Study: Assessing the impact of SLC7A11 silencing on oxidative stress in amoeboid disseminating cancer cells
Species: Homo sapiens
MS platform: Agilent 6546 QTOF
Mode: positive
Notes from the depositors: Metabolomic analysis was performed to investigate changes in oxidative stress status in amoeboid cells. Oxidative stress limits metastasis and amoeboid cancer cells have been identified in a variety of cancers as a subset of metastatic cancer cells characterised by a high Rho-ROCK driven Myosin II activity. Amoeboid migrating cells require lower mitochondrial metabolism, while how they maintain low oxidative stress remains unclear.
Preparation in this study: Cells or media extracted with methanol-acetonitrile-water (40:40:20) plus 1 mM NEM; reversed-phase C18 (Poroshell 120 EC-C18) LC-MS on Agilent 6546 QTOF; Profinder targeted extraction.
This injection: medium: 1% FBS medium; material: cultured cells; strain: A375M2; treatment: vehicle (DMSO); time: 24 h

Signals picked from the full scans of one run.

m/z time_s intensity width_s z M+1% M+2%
569.931 526 1.5e4 13 - - -
844.428 526 1.5e4 11 3 97 -
169.065 526 1.2e4 13 - - -
515.073 526 1.2e4 12 - - -
312.037 526 7.0e3 14 - - -
761.861 526 5.9e3 11 - - -
588.821 526 5.5e3 47 - - -
844.096 526 5.1e3 9 - - -
416.088 526 5.1e3 7 - - -
314.179 526 4.9e3 8 - - -
128.983 526 4.9e3 13 - - -
152.054 527 2.6e4 15 1 18 -
338.001 527 1.1e4 13 - - -
755.119 527 7.1e3 8 - - -
189.082 527 6.7e3 8 - - -
389.075 527 6.4e3 11 - - -
912.572 527 6.1e3 7 - - -
1266.131 527 4.9e3 9 2 81 -
845.094 527 4.9e3 11 - - -
529.062 528 2.3e4 12 - - -
122.044 528 1.6e4 14 - - -
844.264 528 1.4e4 10 3 125 -
357.014 528 1.2e4 13 - - -
122.027 528 1.1e4 14 - - -
1012.910 528 9.6e3 9 - - -
387.961 528 9.0e3 13 - - -
114.033 528 6.9e3 16 - - -
562.089 528 6.2e3 8 - - -
374.914 528 5.8e3 25 - - -
116.048 528 5.5e3 9 - - -
142.064 529 3.2e4 8 - - -
130.064 529 2.6e4 9 1 13 -
166.016 529 2.0e4 16 - - -
384.137 529 1.8e4 10 1 31 21
128.059 529 1.6e4 15 - - -
152.037 529 1.4e4 14 - - -
258.004 529 1.3e4 14 - - -
1013.315 529 1.3e4 11 - - -
541.210 529 1.2e4 8 1 39 -
212.075 529 1.2e4 13 - - -
117.069 529 1.2e4 9 - - -
557.188 529 9.8e3 8 1 36 -
771.096 529 8.9e3 9 - - -
614.020 529 8.9e3 9 1 25 -
160.074 529 8.8e3 8 - - -
576.076 529 8.3e3 9 - - -
598.054 529 7.6e3 9 - - -
243.046 529 7.4e3 5 - - -
354.982 529 6.7e3 15 - - -
111.010 529 5.8e3 14 - - -
450.132 529 5.5e3 8 - - -
456.953 529 5.2e3 8 - - -
141.056 529 5.1e3 7 - - -
250.062 529 5.0e3 9 - - -
428.151 530 1.8e4 7 1 24 -
1013.115 530 1.2e4 11 - - -
310.018 530 1.1e4 15 - - -
138.022 530 8.9e3 17 - - -
373.993 530 8.5e3 14 - - -
418.877 530 7.8e3 17 - - -
1013.719 530 7.1e3 6 - - -
530.107 531 5.7e3 8 - - -
360.164 532 2.4e4 7 1 20 -
1038.116 532 8.2e3 5 - - -
174.877 532 6.9e3 19 - - -
205.471 532 5.0e3 18 - - -
742.093 533 9.7e3 7 - - -
181.095 533 6.9e3 14 - - -
1038.525 533 6.8e3 10 - - -
357.070 534 2.5e4 10 1 19 -
216.121 534 2.4e4 6 - - -
865.272 534 1.4e4 8 3 92 -
495.147 534 1.3e4 15 - - -
741.663 534 1.2e4 6 - - -
741.806 534 1.2e4 8 - - -
741.950 534 1.0e4 8 - - -
643.376 534 9.7e3 6 - - -
1038.321 534 9.4e3 9 - - -
1038.127 534 9.0e3 9 - - -
213.067 534 7.2e3 16 - - -
259.072 534 7.1e3 13 - - -
1037.925 534 6.7e3 8 1 41 -
261.142 534 6.7e3 8 - - -
865.103 535 1.0e4 8 3 198 -
742.236 535 7.7e3 7 - - -
176.090 535 7.1e3 5 - - -
319.133 535 6.1e3 6 - - -
1038.335 535 6.0e3 6 - - -
566.841 535 5.9e3 15 - - -
213.122 535 5.4e3 5 - - -
864.938 535 5.3e3 8 - - -
673.418 535 5.0e3 7 1 46 -
393.245 536 6.9e3 5 - - -
349.065 536 6.7e3 8 - - -
327.083 536 5.6e3 5 - - -
443.055 536 5.0e3 6 - - -
215.137 537 3.0e4 6 1 9 -
155.117 537 2.9e4 6 - - -
281.079 537 2.9e4 6 1 14 -
143.080 537 2.4e4 6 - - -
479.022 537 1.9e4 7 1 13 -
438.152 537 1.6e4 7 1 23 -
144.101 537 1.4e4 6 - - -
124.075 537 1.3e4 6 - - -
523.204 537 1.1e4 4 - - -
494.989 537 9.5e3 7 - - -
501.004 537 8.7e3 6 - - -
912.572 537 8.5e3 7 1 62 -
598.378 537 8.2e3 11 - - -
155.080 537 7.7e3 7 - - -
633.003 537 7.2e3 6 - - -
179.116 537 6.8e3 5 - - -
169.096 537 6.8e3 6 - - -
865.944 537 6.7e3 8 - - -
110.059 537 6.3e3 7 - - -
311.107 537 6.1e3 6 - - -
101.070 537 5.8e3 6 - - -
441.063 537 5.6e3 5 - - -
521.304 538 1.5e4 6 1 32 -
850.536 538 1.2e4 5 1 54 -
128.069 538 9.3e3 9 - - -
287.107 538 9.1e3 7 - - -
141.065 538 8.7e3 8 - - -
865.259 538 6.3e3 6 - - -
421.195 538 5.8e3 5 - - -
545.186 538 5.4e3 4 - - -
629.396 539 1.9e4 5 1 33 -
456.791 539 6.8e3 5 2 65 -
158.095 539 6.1e3 6 - - -
308.192 539 5.8e3 7 - - -
171.111 540 2.0e4 7 - - -
100.075 540 5.9e3 8 - - -
441.785 541 3.2e4 6 2 62 -
116.940 541 2.5e4 18 - - -
304.885 541 6.8e3 9 - - -
118.927 541 6.5e3 17 - - -
239.965 541 6.4e3 18 - - -
126.935 542 8.9e3 16 - - -
258.880 542 8.2e3 18 - - -
302.890 542 5.5e3 18 - - -
117.930 543 1.1e4 15 - - -
109.942 543 9.2e3 15 - - -
218.938 543 9.2e3 18 - - -
246.933 543 8.0e3 17 - - -
450.807 543 7.2e3 11 - - -
320.849 543 5.0e3 9 - - -
598.878 543 4.9e3 13 - - -
298.868 544 1.8e4 16 - - -
180.929 544 1.5e4 17 1 18 -
300.196 544 1.0e4 5 2 30 -
202.106 544 9.8e3 13 - - -
250.155 544 9.0e3 9 2 23 -
223.140 544 8.9e3 5 - - -
140.949 544 8.0e3 18 - - -
136.930 544 7.1e3 16 - - -
282.891 544 6.0e3 16 - - -
218.910 544 4.9e3 10 - - -
102.925 545 2.9e4 17 - - -
724.961 545 1.6e4 12 2 80 -
198.939 545 1.6e4 18 1 18 -
289.685 545 1.2e4 5 2 36 -
453.315 545 8.1e3 5 1 37 -
302.194 545 6.3e3 11 - - -
459.266 545 6.0e3 7 - - -
129.138 545 5.5e3 6 - - -
102.942 545 5.2e3 16 - - -
600.343 546 2.9e4 5 1 26 -
254.184 546 1.7e4 6 - - -
389.251 546 1.5e4 6 3 76 -
210.072 546 1.1e4 6 - - -
183.111 546 1.0e4 5 - - -
483.644 546 8.7e3 9 3 77 -
193.137 546 7.4e3 5 - - -
360.236 546 5.2e3 7 - - -
621.368 546 5.2e3 8 1 37 -
379.231 547 1.7e4 5 - - -
1448.914 547 1.4e4 12 1 92 41
123.116 547 1.0e4 14 - - -
143.093 547 8.9e3 5 - - -
245.147 547 6.3e3 10 - - -
610.803 547 4.9e3 63 - - -
374.575 548 8.9e3 4 - - -
612.344 549 2.8e4 5 1 40 -
279.117 549 6.7e3 8 1 30 -
295.095 549 6.2e3 8 - - -
422.273 549 4.8e3 5 - - -
339.084 550 3.1e4 10 1 17 -
441.785 550 2.8e4 6 2 48 -
1121.712 550 2.4e4 6 1 74 28
468.278 550 1.5e4 5 1 29 -
561.360 550 1.5e4 6 2 66 -
323.106 550 1.3e4 8 - - -
495.148 550 1.2e4 8 1 26 -
112.006 550 9.9e3 19 - - -
702.947 550 6.9e3 8 2 79 -
212.038 550 5.6e3 7 - - -
380.945 550 5.2e3 8 - - -
511.110 550 4.8e3 8 - - -
128.001 551 2.2e4 19 - - -
168.050 551 1.3e4 21 - - -
